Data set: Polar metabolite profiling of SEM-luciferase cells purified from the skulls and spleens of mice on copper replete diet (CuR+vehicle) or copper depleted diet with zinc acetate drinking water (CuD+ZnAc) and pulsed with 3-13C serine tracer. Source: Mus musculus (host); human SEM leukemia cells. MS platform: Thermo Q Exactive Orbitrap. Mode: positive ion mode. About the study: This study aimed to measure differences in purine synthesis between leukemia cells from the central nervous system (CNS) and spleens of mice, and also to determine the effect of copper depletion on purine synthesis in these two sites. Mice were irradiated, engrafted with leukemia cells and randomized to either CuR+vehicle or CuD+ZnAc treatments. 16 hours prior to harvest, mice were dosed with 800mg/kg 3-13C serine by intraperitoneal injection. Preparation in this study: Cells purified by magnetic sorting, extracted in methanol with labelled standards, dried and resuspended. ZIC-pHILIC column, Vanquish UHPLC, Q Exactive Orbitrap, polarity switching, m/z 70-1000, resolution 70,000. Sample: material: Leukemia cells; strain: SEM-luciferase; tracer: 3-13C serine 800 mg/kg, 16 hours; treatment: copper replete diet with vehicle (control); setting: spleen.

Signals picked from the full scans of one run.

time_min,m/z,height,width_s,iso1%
10.86,243.068,2.1e5,25,-
10.86,283.009,1.6e5,14,-
10.86,472.101,1.5e5,20,-
10.86,368.297,1.4e5,12,-
10.86,243.044,1.3e5,8,-
10.86,148.113,1.3e5,21,-
10.86,386.143,1.2e5,31,-
10.86,709.482,1.1e5,7,-
10.86,234.072,1.1e5,6,-
10.86,388.126,1.1e5,6,-
10.86,294.106,9.8e4,10,-
10.86,71.939,9.2e4,16,-
10.86,308.079,8.8e4,8,-
10.88,427.070,1.0e6,14,17
10.88,205.153,4.5e5,22,-
10.88,470.052,3.6e5,14,-
10.88,307.054,3.2e5,17,-
10.88,431.077,2.5e5,12,-
10.88,208.168,1.5e5,111,-
10.88,289.046,1.2e5,32,-
10.88,207.016,1.2e5,207,-
10.88,204.121,1.2e5,93,-
10.88,381.024,9.6e4,8,-
10.88,249.066,9.4e4,7,-
10.90,744.050,9.3e5,12,31
10.90,537.004,1.4e5,24,-
10.90,382.111,1.3e5,63,-
10.90,432.255,1.1e5,21,-
10.90,324.079,9.6e4,9,-
10.96,618.040,7.8e5,29,-
10.96,988.291,2.3e5,31,-
10.96,165.087,2.0e5,39,-
10.96,333.044,1.8e5,22,-
10.96,315.068,1.7e5,36,-
10.96,142.947,1.6e5,37,-
10.96,112.095,1.2e5,41,-
10.96,214.069,1.2e5,25,-
10.96,304.013,8.9e4,5,-
10.96,256.221,8.7e4,6,-
10.97,377.147,2.7e5,139,-
10.97,706.622,2.5e5,28,-
10.97,708.482,2.2e5,75,42
10.97,198.036,1.9e5,29,-
10.97,444.283,1.8e5,128,-
10.97,243.639,1.4e5,10,-
10.97,366.282,1.0e5,9,-
10.97,342.087,1.0e5,14,-
10.97,118.090,1.0e5,13,-
10.97,172.141,1.0e5,17,-
10.97,124.999,1.0e5,27,-
10.97,205.033,1.0e5,22,-
10.97,185.990,9.5e4,34,-
10.97,213.158,8.7e4,10,-
10.99,823.732,2.1e5,28,-
10.99,161.050,9.9e4,10,-
10.99,142.141,8.9e4,45,-
11.01,104.110,3.7e5,21,-
11.01,262.132,2.4e5,16,-
11.01,533.354,1.2e5,31,-
11.01,193.001,1.1e5,22,-
11.01,96.080,1.0e5,22,-
11.01,382.324,9.4e4,15,-
11.03,305.086,1.3e6,14,15
11.03,186.999,7.0e5,16,-
11.03,350.140,4.0e5,14,-
11.03,290.136,3.8e5,13,-
11.03,309.029,2.9e5,65,-
11.03,208.980,2.5e5,16,-
11.03,181.008,1.8e5,25,-
11.03,413.371,1.8e5,80,-
11.03,124.112,1.1e5,23,-
11.05,618.165,7.8e5,20,-
11.05,484.247,5.7e5,16,25
11.05,327.066,5.6e5,14,-
11.05,618.291,4.0e5,30,-
11.05,382.011,3.0e5,17,-
11.05,140.994,2.6e5,15,-
11.05,263.080,2.0e5,13,-
11.05,363.134,1.9e5,12,-
11.05,206.150,1.5e5,31,-
11.05,442.338,1.5e5,208,-
11.05,560.093,1.3e5,19,-
11.05,266.035,1.3e5,12,-
11.05,343.038,1.3e5,12,-
11.05,230.960,1.2e5,12,-
11.05,96.044,1.0e5,23,-
11.05,165.018,9.4e4,13,-
11.07,284.043,8.9e5,14,10
11.07,706.050,7.2e5,27,-
11.07,189.195,1.2e5,32,-
11.07,174.039,1.2e5,20,-
11.07,424.341,1.1e5,67,-
11.07,162.008,9.7e4,19,-
11.07,489.332,9.2e4,6,-
11.07,784.553,9.1e4,17,-
11.09,484.100,1.4e5,29,-
11.09,542.082,1.1e5,17,-
11.09,154.086,1.0e5,102,-
11.09,210.183,1.0e5,17,-
11.11,447.964,1.6e5,13,-
11.11,319.051,1.3e5,21,-
11.11,443.980,1.0e5,9,-
11.13,425.985,9.8e5,14,12
11.13,405.007,8.0e5,14,27
11.13,617.789,7.2e5,13,-
11.13,706.336,5.6e5,22,-
11.13,706.193,5.6e5,24,-
11.13,617.664,3.2e5,39,-
11.13,766.591,2.4e5,8,-
11.13,988.090,2.0e5,28,-
11.13,545.011,1.6e5,13,-
11.13,290.089,1.5e5,15,-
11.13,506.224,1.5e5,107,-
11.13,120.044,8.8e4,23,-
11.15,466.993,5.5e5,13,24
11.15,112.050,5.4e5,17,-
11.15,705.906,4.1e5,7,-
11.15,706.479,3.7e5,15,-
11.15,324.045,3.5e5,17,-
11.15,192.050,3.1e5,14,-
11.15,618.542,1.9e5,15,-
11.15,766.899,1.2e5,12,-
11.15,485.003,1.1e5,9,-
11.15,203.061,1.1e5,7,-
11.15,328.096,1.1e5,59,-
11.15,185.183,1.1e5,41,-
11.17,617.915,7.9e5,29,-
11.17,249.066,1.9e5,13,-
11.17,766.669,1.5e5,19,-
11.17,289.239,1.4e5,70,-
11.17,158.044,9.7e4,16,-
11.17,161.050,9.2e4,41,-
11.19,705.763,2.1e5,24,-
11.19,178.070,1.3e5,38,-
11.19,432.362,1.2e5,54,-
11.19,468.361,1.0e5,185,-
11.19,433.306,8.8e4,10,-
11.21,712.118,1.4e5,24,-
11.21,419.059,1.4e5,38,-
11.21,291.073,1.2e5,13,-
11.21,234.072,1.1e5,30,-
11.23,313.053,1.1e5,6,-
11.24,174.997,1.4e5,14,-
11.24,340.064,1.3e5,7,-
11.24,645.097,1.2e5,20,-
11.24,255.003,1.0e5,7,-
11.24,124.039,9.9e4,15,-
11.26,238.034,1.3e6,14,-
11.26,823.397,1.5e5,37,-
11.26,196.096,1.1e5,45,-
11.26,130.086,9.7e4,31,-
11.28,118.090,9.9e4,23,-
11.28,184.081,9.0e4,7,-
11.28,191.163,8.7e4,8,-
11.30,278.078,1.1e5,7,-
11.32,165.050,1.2e5,20,-
11.34,768.048,2.1e5,17,-
11.34,830.560,2.0e5,35,-
11.34,239.037,1.1e5,9,-
11.36,175.143,1.3e6,19,12
11.36,195.024,1.2e6,13,10
11.36,236.047,4.1e5,12,-
11.36,213.034,3.9e5,13,-
11.36,141.050,3.5e5,15,-
11.36,269.100,3.2e5,146,-
11.36,182.077,3.1e5,20,-
11.36,117.113,3.0e5,17,-
11.36,165.067,2.7e5,15,-
11.36,124.041,2.6e5,15,-
11.36,207.107,2.5e5,15,-
11.36,82.013,2.3e5,15,-
11.36,221.146,1.5e5,16,-
11.36,254.056,1.3e5,10,-
11.36,158.117,1.1e5,9,-
11.36,198.075,1.1e5,60,-
11.36,358.082,1.1e5,23,-
11.36,477.056,9.6e4,16,-
11.36,420.296,9.2e4,14,-
11.38,217.004,1.8e5,13,-
11.38,264.046,1.5e5,22,-
11.38,203.006,1.4e5,35,-
11.38,870.280,1.2e5,21,-
11.38,228.119,1.0e5,12,-
11.38,709.482,9.6e4,19,-
11.38,366.282,9.0e4,9,-
11.42,320.095,1.1e5,8,-
11.44,621.034,3.4e5,15,-
11.44,366.048,2.7e5,15,-
11.44,467.968,2.6e5,12,-
11.44,134.966,1.1e5,13,-
11.44,432.255,1.1e5,15,-
11.44,96.044,9.8e4,31,-
11.44,328.991,9.6e4,35,-
11.46,590.056,1.1e6,13,24
11.46,396.373,2.6e5,227,-
11.46,213.158,1.1e5,23,-
11.46,473.236,1.0e5,30,-
11.46,175.071,1.0e5,34,-
11.48,710.475,6.4e5,15,-
11.48,277.094,5.7e5,13,-
